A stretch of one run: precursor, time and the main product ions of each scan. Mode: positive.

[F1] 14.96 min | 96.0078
strong (>30%): 87.0034
medium (5-30%): 77.9979 82.9945 86.0053 96.0085
weak (<5%): 78.9966 81.9408 81.9654 81.9977 83.9942 85.0051 88.0044 89.9431 89.9618 90.9466 91.0256

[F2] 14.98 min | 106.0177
strong (>30%): 87.0016
medium (5-30%): 77.0024 77.9980 79.0029 82.9958 84.9581 85.0060 87.9241 89.9374 89.9610 96.0099 96.9957 97.0082 97.9323 97.9535 98.0064 99.9490 106.0142
weak (<5%): 85.9254

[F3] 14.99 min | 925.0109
strong (>30%): 922.0108
medium (5-30%): 247.9317 321.9297 565.9600 677.9740 678.9738 789.9875 923.0134
weak (<5%): 175.9896 229.9208 245.9315 246.9212 248.9162 250.9090 256.9687 259.9174 299.9256 319.9283 339.9395 340.9445 341.9358 342.9198 431.9468 433.9466 451.9551 453.9466 454.9286 474.9488 523.9614 543.9578 545.9547 628.0129 655.9663 657.9629 675.9821 790.9966

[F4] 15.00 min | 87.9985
strong (>30%): 77.0010 77.9953 78.9999 86.0058

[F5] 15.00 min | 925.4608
strong (>30%): 922.0107
medium (5-30%): 247.9320 250.9108 321.9287 453.9476 565.9612 677.9727 789.9930 923.0140
weak (<5%): 185.9523 229.9171 236.9615 245.9357 248.9121 256.9651 259.9316 299.9284 317.9384 319.9314 339.9334 341.9367 431.9436 433.9406 454.9394 543.9519 545.9536 566.9393 574.0098 586.9490 657.9766 676.0005 678.9824 790.9773 791.0117 807.9973 922.1217

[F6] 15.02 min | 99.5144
strong (>30%): 87.0027 96.0068
medium (5-30%): 77.9966 88.0020 89.9351 90.9455 97.0082 97.9464 98.0046
weak (<5%): 83.9356

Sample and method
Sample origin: Citrus sinensis
Mass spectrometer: maXis 4G
Study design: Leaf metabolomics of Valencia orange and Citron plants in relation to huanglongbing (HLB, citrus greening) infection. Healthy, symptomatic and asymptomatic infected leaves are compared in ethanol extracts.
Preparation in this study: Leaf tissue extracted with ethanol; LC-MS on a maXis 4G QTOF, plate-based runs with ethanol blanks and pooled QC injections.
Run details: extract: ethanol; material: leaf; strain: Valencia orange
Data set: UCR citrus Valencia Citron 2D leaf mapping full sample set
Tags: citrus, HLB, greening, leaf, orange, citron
